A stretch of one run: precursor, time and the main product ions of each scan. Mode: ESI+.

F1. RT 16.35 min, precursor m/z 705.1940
705.1967 (100), 399.2690 (1)

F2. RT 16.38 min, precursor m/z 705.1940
705.1940 (100), 702.8244 (1), 673.4786 (1), 413.1608 (1), 390.3031 (1), 362.2791 (1), 327.0805 (1), 299.6975 (1), 282.0549 (1), 259.2682 (1), 209.0269 (1), 181.9522 (1), 177.0949 (1), 95.0864 (2)

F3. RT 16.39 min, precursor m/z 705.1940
705.1961 (100), 692.7250 (1), 666.4414 (1), 553.3491 (1), 547.1563 (1), 507.3546 (1), 467.3508 (1), 460.1399 (1), 390.2864 (1), 327.2244 (1), 287.0546 (1), 249.1781 (1), 230.2486 (1), 177.1696 (1)

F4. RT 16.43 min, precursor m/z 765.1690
765.1717 (100), 763.1790 (1)

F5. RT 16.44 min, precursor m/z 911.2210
911.3090 (1), 911.2208 (100)

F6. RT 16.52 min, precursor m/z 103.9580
93.0602 (27), 92.0522 (100), 80.0628 (10), 80.0527 (11), 79.0588 (9), 79.0568 (13), 79.0500 (16), 78.0370 (24), 67.0529 (8), 67.0452 (8), 66.0500 (12), 65.0413 (71)

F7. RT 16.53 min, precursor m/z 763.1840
763.5822 (1), 763.1830 (100), 762.6042 (1)

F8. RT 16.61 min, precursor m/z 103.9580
93.0601 (58), 92.0534 (55), 89.0411 (7), 81.0763 (17), 81.0571 (8), 80.0563 (15), 80.0478 (15), 77.0428 (29), 67.0563 (16), 65.0415 (100)

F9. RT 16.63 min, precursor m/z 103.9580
93.0616 (46), 92.0534 (100), 91.0649 (5), 91.0558 (7), 89.0416 (6), 80.0527 (19), 79.0528 (16), 77.0402 (47), 67.0570 (17), 65.0437 (45)

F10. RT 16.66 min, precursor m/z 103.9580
93.0590 (100), 92.0509 (50), 90.0384 (8), 81.0752 (7), 80.0564 (8), 80.0451 (10), 79.0586 (33), 77.0426 (40), 67.0565 (36), 66.0502 (6), 65.0424 (73), 60.0051 (7)

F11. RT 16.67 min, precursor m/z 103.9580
93.0586 (86), 92.0527 (100), 79.0574 (10), 79.0460 (9), 78.0387 (8), 78.0311 (9), 77.0432 (23), 77.0367 (9), 68.0552 (10), 67.0567 (8), 67.0494 (12), 67.0429 (9), 65.0417 (71)

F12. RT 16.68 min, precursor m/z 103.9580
93.0592 (100), 92.0541 (85), 91.0581 (7), 89.0412 (8), 81.0853 (7), 80.0532 (8), 78.0434 (14), 78.0320 (8), 77.0418 (52), 75.0196 (8), 66.0484 (15)

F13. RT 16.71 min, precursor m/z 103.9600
93.0601 (43), 92.0533 (100), 81.0594 (5), 80.0508 (28), 79.0560 (8), 78.0440 (4), 77.0416 (4), 68.0517 (4), 67.0461 (4), 66.0504 (22), 65.0434 (21), 65.0261 (4), 63.0234 (4)

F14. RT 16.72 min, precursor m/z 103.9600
93.0594 (100), 92.0514 (60), 91.0588 (7), 91.0466 (12), 89.0437 (4), 80.0519 (13), 79.0561 (4), 79.0400 (7), 78.0373 (8), 77.0405 (16), 67.0656 (5), 65.0412 (31)

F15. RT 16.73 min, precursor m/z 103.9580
93.0666 (7), 93.0575 (27), 92.0523 (100), 89.0374 (6), 79.0555 (10), 78.9855 (4), 78.0354 (21), 77.0428 (12), 67.0611 (5), 67.0558 (6), 66.0489 (18), 65.0412 (45)

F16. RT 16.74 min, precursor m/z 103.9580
93.0586 (97), 92.0511 (100), 91.0616 (7), 91.0540 (9), 91.0451 (8), 80.0510 (47), 79.0587 (12), 79.0434 (14), 78.0385 (22), 77.0448 (9), 67.0603 (7), 67.0396 (7), 66.0510 (14), 65.0425 (29)

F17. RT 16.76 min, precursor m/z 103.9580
96.9084 (10), 93.0580 (100), 92.0521 (92), 80.0562 (9), 77.0406 (32), 67.0564 (16), 66.0496 (7), 65.0393 (47), 62.0183 (8)

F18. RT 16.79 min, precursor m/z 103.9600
93.0600 (94), 92.0549 (100), 91.0511 (10), 80.0682 (11), 80.0546 (9), 79.0555 (11), 66.0501 (9), 65.0405 (55)

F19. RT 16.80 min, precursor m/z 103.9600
93.0643 (37), 92.0528 (100), 91.0564 (42), 91.0412 (17), 89.0351 (16), 85.0807 (20), 80.0527 (37), 79.0562 (18), 77.0455 (19), 77.0400 (59), 67.0592 (19), 66.0515 (36), 65.0404 (36)

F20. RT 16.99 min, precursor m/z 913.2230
913.2216 (100), 911.2170 (2), 344.0170 (1), 343.0144 (1), 342.0246 (1), 283.0523 (1), 281.0532 (1), 224.0850 (1), 223.0895 (1), 221.0852 (1)

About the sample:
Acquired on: Xevo G2 Q-Tof
Preparation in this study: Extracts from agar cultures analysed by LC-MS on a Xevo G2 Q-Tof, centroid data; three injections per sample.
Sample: medium: LB; run type: medium control
Project: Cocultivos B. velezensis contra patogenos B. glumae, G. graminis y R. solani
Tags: coculture
